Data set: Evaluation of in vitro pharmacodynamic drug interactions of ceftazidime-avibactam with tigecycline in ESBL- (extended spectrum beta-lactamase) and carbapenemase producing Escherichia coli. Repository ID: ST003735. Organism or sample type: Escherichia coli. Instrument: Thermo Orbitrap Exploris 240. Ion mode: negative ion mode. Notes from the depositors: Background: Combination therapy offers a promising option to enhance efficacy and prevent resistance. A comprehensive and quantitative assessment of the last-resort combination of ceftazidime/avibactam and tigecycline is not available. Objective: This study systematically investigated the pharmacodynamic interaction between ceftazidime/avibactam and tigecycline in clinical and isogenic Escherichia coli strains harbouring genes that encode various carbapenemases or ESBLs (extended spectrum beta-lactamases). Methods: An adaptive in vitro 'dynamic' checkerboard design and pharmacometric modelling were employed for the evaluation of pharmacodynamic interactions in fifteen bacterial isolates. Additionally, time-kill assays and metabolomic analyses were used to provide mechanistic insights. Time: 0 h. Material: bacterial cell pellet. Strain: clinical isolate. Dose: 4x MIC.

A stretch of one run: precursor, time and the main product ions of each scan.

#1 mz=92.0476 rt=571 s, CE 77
[58.0026,6%]
[65.0146,8%]
[92.0477,100%]

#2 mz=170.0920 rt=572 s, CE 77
[55.9173,68%]
[76.0877,68%]
[79.6512,85%]
[105.4259,86%]
[126.7517,73%]
[128.7959,77%]
[170.0941,100%]

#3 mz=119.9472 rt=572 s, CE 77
[43.0084,7%]
[61.9885,100%]
[115.9223,7%]

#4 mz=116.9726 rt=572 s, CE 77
[59.0141,74%]
[73.0297,100%]
[76.0167,42%]
[99.9262,79%]

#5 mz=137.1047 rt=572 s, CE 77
[79.9807,6%]
[94.9805,8%]
[137.1049,100%]

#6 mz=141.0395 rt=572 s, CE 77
[59.0139,100%]

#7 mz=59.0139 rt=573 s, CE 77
[59.0139,100%]

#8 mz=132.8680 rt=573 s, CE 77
[41.3584,6%]
[132.8681,100%]

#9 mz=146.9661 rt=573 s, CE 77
[45.9935,4%]
[61.9885,100%]

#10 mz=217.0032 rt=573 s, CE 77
[59.0139,100%]
[145.0442,3%]
[174.9928,32%]
[217.0040,6%]

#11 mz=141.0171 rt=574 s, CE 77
[59.0139,100%]

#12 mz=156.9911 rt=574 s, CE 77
[59.0139,100%]
[112.9230,5%]
[152.8548,5%]

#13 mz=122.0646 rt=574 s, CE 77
[61.9883,19%]
[67.9842,3%]
[76.0316,100%]
[122.0649,24%]

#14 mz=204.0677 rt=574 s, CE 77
[50.9572,21%]
[76.0317,75%]
[122.0650,100%]
[135.9577,27%]

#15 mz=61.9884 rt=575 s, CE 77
[45.9935,7%]
[61.9885,100%]

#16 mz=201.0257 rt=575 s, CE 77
[55.9077,3%]
[59.0139,100%]
[119.9278,3%]
[157.0358,6%]
[201.0265,5%]

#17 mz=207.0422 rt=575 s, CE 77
[61.9885,100%]
[69.0014,5%]
[76.0315,8%]
[122.0651,9%]
[202.1528,5%]

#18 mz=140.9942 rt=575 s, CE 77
[59.0139,100%]

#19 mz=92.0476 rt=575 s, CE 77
[42.6799,6%]
[65.0148,7%]
[71.5762,5%]
[77.2108,6%]
[92.0477,100%]

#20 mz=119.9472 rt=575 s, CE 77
[61.9884,100%]
[78.0205,5%]
[115.1455,5%]

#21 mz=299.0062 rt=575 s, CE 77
[59.0139,86%]
[61.8921,48%]
[178.0300,47%]
[194.9712,48%]
[217.0037,100%]

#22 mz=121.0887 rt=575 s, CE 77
[52.4926,10%]
[76.0315,13%]
[121.0886,100%]

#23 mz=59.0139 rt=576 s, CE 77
[53.2247,28%]
[59.0139,100%]

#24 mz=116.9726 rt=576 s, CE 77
[59.0142,94%]
[73.0295,68%]
[99.9259,100%]
[106.0495,54%]
[107.1224,51%]

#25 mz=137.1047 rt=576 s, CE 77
[54.8049,8%]
[63.4898,9%]
[65.9753,9%]
[70.2527,10%]
[124.5662,10%]
[135.4277,8%]
[137.1047,100%]

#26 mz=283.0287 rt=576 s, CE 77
[54.9672,30%]
[59.0140,100%]
[78.0362,29%]
[157.0350,35%]
[201.0255,58%]

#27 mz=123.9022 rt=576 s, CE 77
[45.1128,8%]
[48.9774,7%]
[64.4599,8%]
[68.0481,9%]
[123.9023,100%]

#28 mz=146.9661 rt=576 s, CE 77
[45.9935,4%]
[61.9885,100%]

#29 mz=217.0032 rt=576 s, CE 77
[51.7849,3%]
[59.0139,100%]
[174.9929,30%]
[217.0032,8%]

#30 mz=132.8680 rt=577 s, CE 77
[45.1125,6%]
[46.4312,5%]
[52.5797,6%]
[95.3334,7%]
[95.5297,6%]
[132.8682,100%]

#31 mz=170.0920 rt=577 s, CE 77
[56.9197,55%]
[67.9959,60%]
[153.0661,100%]
[170.0911,64%]

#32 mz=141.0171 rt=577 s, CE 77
[59.0139,100%]

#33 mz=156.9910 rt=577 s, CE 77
[59.0139,100%]
[96.9138,5%]
[148.1787,4%]

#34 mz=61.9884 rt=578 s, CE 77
[45.9935,7%]
[61.9885,100%]

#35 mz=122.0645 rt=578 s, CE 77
[61.9885,24%]
[76.0315,100%]
[122.0649,17%]

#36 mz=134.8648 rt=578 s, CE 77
[44.0797,4%]
[47.8939,4%]
[64.6292,5%]
[77.7508,4%]
[90.5306,4%]
[134.8656,100%]

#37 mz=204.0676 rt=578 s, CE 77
[51.0205,27%]
[56.9888,25%]
[66.8893,33%]
[76.0318,55%]
[122.0651,100%]

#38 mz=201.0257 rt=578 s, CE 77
[59.0139,100%]
[68.9806,2%]
[157.0366,8%]
[201.0263,5%]

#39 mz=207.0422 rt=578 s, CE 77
[53.0775,7%]
[61.9885,100%]
[89.0433,7%]
[102.0335,7%]
[122.0644,9%]

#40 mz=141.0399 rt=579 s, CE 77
[59.0139,100%]

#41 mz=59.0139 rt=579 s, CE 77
[59.0140,100%]

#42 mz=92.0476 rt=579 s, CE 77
[46.0345,5%]
[65.0148,10%]
[92.0476,100%]

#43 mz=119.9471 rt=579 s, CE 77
[47.1209,8%]
[59.8745,6%]
[61.9884,100%]
[98.3964,5%]

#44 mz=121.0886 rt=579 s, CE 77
[53.1794,13%]
[55.5493,10%]
[61.2367,12%]
[61.4436,15%]
[121.0884,100%]

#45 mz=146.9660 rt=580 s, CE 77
[45.9935,3%]
[61.9884,100%]

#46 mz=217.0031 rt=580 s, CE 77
[50.8084,3%]
[59.0139,100%]
[61.6912,3%]
[136.2618,3%]
[152.6528,3%]
[174.9927,29%]
[217.0034,4%]

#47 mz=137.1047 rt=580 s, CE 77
[74.1030,7%]
[94.9812,8%]
[94.9896,8%]
[137.1048,100%]

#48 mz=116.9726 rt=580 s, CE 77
[50.0580,34%]
[59.0140,69%]
[73.0292,36%]
[81.9436,35%]
[99.9176,38%]
[99.9262,100%]

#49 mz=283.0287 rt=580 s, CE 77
[59.0140,100%]
[116.0772,33%]
[201.0272,53%]
[226.0345,33%]

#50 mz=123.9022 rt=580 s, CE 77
[55.7685,8%]
[56.3408,8%]
[58.1060,8%]
[62.9622,7%]
[74.1443,7%]
[79.2010,8%]
[94.0302,8%]
[105.2346,8%]
[123.9024,100%]

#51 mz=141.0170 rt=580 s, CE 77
[59.0139,100%]
